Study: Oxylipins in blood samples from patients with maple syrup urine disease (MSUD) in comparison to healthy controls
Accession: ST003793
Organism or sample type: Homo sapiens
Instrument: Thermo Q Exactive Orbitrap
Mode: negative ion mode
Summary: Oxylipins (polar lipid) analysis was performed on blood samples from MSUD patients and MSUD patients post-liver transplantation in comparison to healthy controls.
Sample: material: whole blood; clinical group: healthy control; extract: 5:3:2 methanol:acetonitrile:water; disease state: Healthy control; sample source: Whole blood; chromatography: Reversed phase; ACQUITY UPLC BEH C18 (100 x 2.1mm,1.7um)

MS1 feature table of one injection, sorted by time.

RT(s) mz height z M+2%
68 228.089 6.5e4 - -
69 215.093 2.0e5 - -
69 231.088 6.9e4 - -
69 610.957 6.3e4 - -
69 604.906 2.7e5 - -
69 443.920 9.2e4 - -
69 525.236 1.1e5 - -
69 229.012 7.4e4 - -
69 209.129 7.2e4 - -
70 218.982 4.8e5 - -
70 127.014 1.7e5 - -
70 112.998 9.2e4 - -
70 191.947 7.7e4 - -
70 153.030 7.3e4 - -
70 201.037 1.1e5 - -
70 188.074 1.0e5 - -
70 161.071 9.5e4 - -
70 142.040 8.7e4 - -
70 190.061 7.9e4 - -
70 173.117 7.3e4 - -
70 158.071 6.8e4 - -
70 381.107 9.2e4 - -
71 180.066 4.3e5 - -
71 187.097 1.8e5 - -
71 134.060 9.4e4 - -
71 246.039 8.7e4 - -
71 141.055 6.8e4 - -
71 361.874 8.0e4 - -
71 269.080 4.4e5 - -
71 186.113 2.0e5 - -
71 168.066 8.1e4 - -
72 324.890 7.6e4 - -
72 138.018 6.5e4 - -
72 448.004 2.0e5 - -
72 291.408 1.3e5 - -
72 277.156 1.3e5 - -
72 299.090 8.8e4 - -
72 559.904 6.8e4 - -
72 183.897 5.8e4 - -
72 348.905 4.7e5 - -
72 332.927 2.1e5 - -
72 473.953 1.1e5 - -
72 286.921 1.0e5 - -
72 259.014 1.0e5 - -
72 472.176 9.2e4 - -
72 364.877 9.0e4 - -
72 442.163 7.8e4 - -
72 400.877 7.7e4 - -
72 354.910 7.0e4 - -
73 241.119 2.8e5 - -
73 384.901 2.2e5 - -
73 204.088 7.5e4 - -
73 368.986 6.7e4 - -
73 173.046 6.3e4 - -
73 274.112 1.1e5 - -
73 742.069 9.0e4 - -
73 206.967 8.2e4 - -
74 181.097 2.9e5 - -
74 151.087 2.5e5 - -
74 197.042 1.4e5 - -
74 226.927 1.4e5 - -
74 236.140 1.4e5 - -
74 552.895 9.3e4 - -
74 117.044 7.5e4 - -
74 232.109 6.8e4 - -
74 173.056 6.5e4 - -
74 228.099 6.1e4 - -
75 366.877 9.0e4 - -
75 207.113 8.1e4 - -
75 406.882 7.1e4 - -
75 270.146 7.0e4 - -
75 194.923 5.4e4 - -
76 189.854 5.8e4 - -
76 400.877 6.9e4 - -
76 188.856 6.8e4 - -
76 439.129 6.2e4 - -
76 282.146 5.5e4 - -
77 197.129 7.3e4 - -
77 232.998 6.5e4 - -
77 254.114 5.9e4 - -
77 100.932 9.4e4 - -
77 261.914 6.3e4 - -
77 479.970 6.2e4 - -
77 317.864 1.3e5 - -
77 209.045 8.0e4 - -
78 577.914 7.6e4 - -
78 207.124 6.0e4 - -
78 302.899 7.0e4 - -
78 157.097 2.1e5 - -
78 524.939 8.6e4 - -
78 594.877 6.5e4 - -
78 273.073 6.4e4 - -
79 558.900 4.1e5 - -
79 126.935 2.8e5 - -
79 226.918 1.2e5 - -
79 216.124 1.2e5 - -
79 210.077 8.8e4 - -
79 313.054 5.7e4 - -
79 308.916 2.8e5 - -
79 256.130 1.6e5 - -
79 320.872 1.4e5 - -
79 377.921 1.1e5 - -
79 156.085 9.7e4 - -
79 361.874 9.0e4 - -
79 294.146 8.6e4 - -
79 209.129 8.5e4 - -
79 266.151 6.7e4 - -
79 227.140 6.5e4 - -
79 556.245 6.5e4 - -
79 124.039 3.3e5 - -
79 184.097 1.3e5 - -
79 370.886 1.2e5 - -
79 139.086 1.2e5 - -
79 210.124 1.1e5 - -
79 182.081 1.1e5 - -
79 248.140 9.9e4 - -
79 189.007 9.8e4 - -
79 166.086 9.4e4 - -
79 243.135 8.3e4 - -
79 228.099 6.7e4 - -
79 229.119 6.1e4 - -
80 171.113 7.6e4 - -
80 201.113 8.6e4 - -
80 170.081 9.5e4 - -
80 343.978 9.2e4 - -
81 456.201 8.7e4 - -
81 223.108 8.4e4 - -
81 189.854 6.1e4 - -
81 356.007 6.1e4 - -
81 282.146 7.0e4 - -
81 159.938 5.6e4 - -
81 302.899 6.3e4 - -
82 164.947 1.9e5 - -
82 626.888 1.1e5 - -
82 742.069 6.6e4 - -
82 335.874 4.9e5 - -
82 321.870 2.1e5 - -
82 156.077 1.3e5 - -
82 311.141 9.3e4 - -
82 194.923 6.8e4 - -
82 114.055 6.6e4 - -
82 415.843 5.8e4 - -
83 266.151 6.9e4 - -
83 205.098 6.0e4 - -
83 259.130 6.8e4 - -
83 103.013 5.4e4 - -
83 255.135 2.5e5 - -
83 222.125 1.5e5 - -
83 199.108 1.3e5 - -
83 195.113 1.1e5 - -
83 159.077 8.7e4 - -
83 185.117 7.3e4 - -
83 184.108 7.2e4 - -
84 154.086 2.1e5 - -
84 128.932 2.0e5 - -
84 132.065 1.3e5 - -
84 112.998 7.7e4 - -
84 140.034 6.8e4 - -
84 118.058 6.7e4 - -
84 232.998 6.3e4 - -
84 204.088 5.4e4 - -
84 472.176 6.7e4 - -
84 303.003 5.9e4 - -
84 180.912 2.7e5 - -
84 183.113 1.5e5 - -
84 418.166 1.3e5 - -
84 271.119 7.4e4 - -
84 155.070 6.5e4 - -
84 139.907 6.5e4 - -
84 107.037 5.5e4 - -
85 140.082 1.2e5 - -
85 122.060 7.4e4 - -
85 767.297 6.5e4 - -
85 406.882 6.4e4 - -
85 384.912 5.7e4 - -
85 576.911 4.3e5 1 -
85 122.032 1.6e5 - -
85 343.978 7.9e4 - -
85 490.187 6.3e4 - -
86 385.851 1.2e5 - -
86 354.922 9.6e4 - -
86 213.124 1.0e5 - -
86 534.213 6.8e4 - -
86 183.897 5.8e4 - -
86 263.152 5.5e4 - -
86 254.067 9.5e4 - -
87 146.024 1.2e5 - -
87 171.027 6.9e4 - -
87 188.884 6.8e4 - -
87 239.140 6.7e4 - -
87 452.802 5.8e4 - -
87 141.055 5.7e4 - -
87 169.097 3.1e5 - -
87 168.113 2.0e5 - -
87 195.077 1.6e5 - -
87 276.128 7.7e4 - -
87 191.082 8.9e4 - -
88 214.083 7.6e4 - -
88 464.187 7.5e4 - -
88 204.966 5.5e4 - -
88 137.071 4.5e5 - -
88 153.102 4.4e5 - -
88 197.093 3.4e5 - -
88 108.044 3.0e5 - -
88 154.097 1.4e5 - -
88 128.070 1.4e5 - -
88 234.125 1.1e5 - -
88 211.108 1.0e5 - -
88 173.092 8.3e4 - -
88 118.050 7.7e4 - -
88 123.066 7.6e4 - -
88 153.029 6.9e4 - -
88 197.129 5.7e4 - -
88 146.081 1.6e5 - -
88 138.018 6.1e4 - -
88 384.912 5.7e4 - -
89 463.195 4.7e5 - -
89 164.934 1.5e5 - -
89 203.001 1.5e5 - -
89 172.097 1.1e5 - -
89 153.946 6.8e4 - -
89 484.174 1.9e5 - -
89 354.910 7.2e4 - -
90 188.884 6.1e4 - -
90 594.877 6.0e4 - -
90 227.093 6.8e4 - -
90 237.080 6.5e4 - -
90 173.092 6.3e4 - -
91 193.098 1.2e5 - -
91 256.120 6.6e4 - -
91 275.152 6.4e4 - -
91 550.244 6.2e4 - -
91 198.088 3.1e5 - -
91 170.093 2.0e5 - -
91 104.042 7.2e4 - -
91 124.058 5.8e4 - -
91 207.124 7.1e4 - -
92 480.797 1.7e5 - -
92 184.108 7.8e4 - -
92 452.802 6.9e4 - -
92 188.856 6.8e4 - -
92 286.921 6.6e4 - -
92 322.887 6.5e4 - -
92 310.931 6.4e4 - -
92 264.933 6.1e4 - -
92 202.108 1.3e5 - -
92 186.997 8.5e4 - -
92 446.160 8.2e4 - -
92 179.082 2.6e5 - -
93 478.187 2.3e5 - -
93 207.011 7.8e4 - -
93 441.962 6.7e4 - -
93 158.035 6.5e4 - -
93 185.092 1.5e5 - -
93 188.006 1.1e5 - -
93 140.034 6.8e4 - -
94 432.181 8.2e4 - -
94 189.854 6.1e4 - -
94 107.049 2.6e5 - -
94 213.088 1.3e5 - -
94 228.099 8.9e4 - -
95 149.071 5.0e5 - -
95 142.061 1.1e5 - -
95 242.115 9.4e4 - -
95 165.085 7.8e4 - -
95 262.131 6.3e4 - -
95 166.086 6.2e4 - -
95 254.995 6.1e4 - -
95 111.055 2.5e5 - -
95 129.066 2.3e5 - -
95 224.104 2.1e5 - -
95 155.892 1.0e5 - -
95 215.103 1.0e5 - -
95 136.893 9.6e4 - -
95 154.894 9.1e4 - -
95 232.998 7.4e4 - -
95 199.882 8.6e4 - -
95 343.973 6.7e4 - -
95 322.887 6.2e4 - -
96 452.802 6.6e4 - -
96 185.117 5.7e4 - -
96 275.152 6.2e4 - -
96 504.203 9.3e4 - -
97 254.067 1.1e5 - -
97 115.014 5.9e4 - -
98 138.019 7.0e4 - -
98 173.117 6.9e4 - -
98 156.066 1.8e5 - -
99 181.061 1.3e5 - -
99 123.038 6.9e4 - -
99 166.086 6.6e4 - -
99 124.058 5.6e4 - -
99 218.093 1.1e5 - -
99 366.877 7.2e4 - -
99 202.098 1.7e5 - -
99 227.104 8.7e4 - -
99 223.083 7.9e4 - -
99 196.894 7.7e4 - -
99 364.877 7.0e4 - -
100 190.098 3.9e5 - -
100 182.093 3.8e5 - -
100 222.088 2.7e5 - -
100 160.051 2.5e5 - -
100 150.030 2.0e5 - -
100 193.072 1.9e5 - -
100 205.073 1.5e5 - -
100 179.093 1.5e5 - -
100 204.114 1.4e5 - -
100 249.136 1.1e5 - -
100 260.115 1.1e5 - -
100 238.120 1.1e5 - -
100 223.120 9.7e4 - -
100 204.088 9.7e4 - -
100 259.120 9.5e4 - -
100 263.115 9.4e4 - -
100 228.089 9.0e4 - -
100 252.135 8.8e4 - -
100 234.099 8.4e4 - -
100 226.119 8.0e4 - -
100 242.105 7.6e4 - -
100 147.030 6.9e4 - -
100 126.018 6.9e4 - -
100 209.067 6.6e4 - -
100 220.109 2.2e5 - -
100 163.050 9.0e4 - -
100 232.109 8.8e4 - -
100 200.093 8.3e4 - -
100 532.198 7.7e4 - -
100 343.973 7.1e4 - -
100 204.966 6.2e4 - -
100 139.907 6.3e4 - -
100 202.083 6.2e4 - -
101 182.056 1.2e5 - -
101 240.099 1.1e5 - -
101 248.115 6.9e4 - -
101 188.057 6.8e4 - -
101 184.108 6.1e4 - -
101 206.093 3.8e5 - -
101 191.093 3.4e5 - -
101 208.109 3.1e5 - -
101 236.104 3.1e5 - -
101 210.088 2.0e5 - -
101 247.120 2.0e5 - -
101 235.120 1.9e5 - -
101 209.104 1.4e5 - -
101 230.104 1.1e5 - -
101 177.066 1.0e5 - -
101 168.040 1.0e5 - -
101 117.044 9.0e4 - -
101 207.069 8.8e4 - -
101 172.051 8.8e4 - -
101 231.088 8.6e4 - -
101 246.100 8.2e4 - -
101 275.152 7.3e4 - -
101 162.030 6.9e4 - -
101 115.029 6.6e4 - -
101 183.067 6.2e4 - -
101 208.973 6.0e4 - -
101 268.130 6.0e4 - -
101 202.073 1.5e5 - -
101 119.060 1.1e5 - -
101 232.084 7.5e4 - -
102 203.057 6.0e4 - -
102 432.181 7.4e4 - -
102 102.018 6.9e4 - -
102 214.048 6.2e4 - -
103 143.045 4.3e5 - -
103 144.922 9.2e4 - -
103 214.083 7.6e4 - -
103 156.040 7.2e4 - -
103 194.927 6.9e4 - -
103 185.056 6.7e4 - -
103 123.066 6.7e4 - -
103 452.802 6.3e4 - -
103 189.854 6.1e4 - -
103 109.003 6.0e4 - -
103 141.066 4.1e5 - -
103 172.062 1.2e5 - -
103 209.093 1.0e5 - -
103 122.071 8.5e4 - -
103 171.027 8.2e4 - -
103 265.131 7.9e4 - -
103 243.135 5.6e4 - -
103 173.092 5.5e4 - -
103 167.082 4.9e5 - -
103 165.066 4.5e5 - -
103 119.034 2.9e5 - -
103 171.077 2.4e5 - -
103 201.088 1.9e5 - -
103 212.104 1.6e5 - -
103 191.057 1.3e5 - -
103 167.056 1.1e5 - -
103 167.045 1.1e5 - -
103 170.056 1.0e5 - -
103 208.072 1.0e5 - -
103 135.019 9.3e4 - -
103 153.030 8.5e4 - -
103 139.061 8.1e4 - -
103 277.131 8.0e4 - -
103 266.151 7.2e4 - -
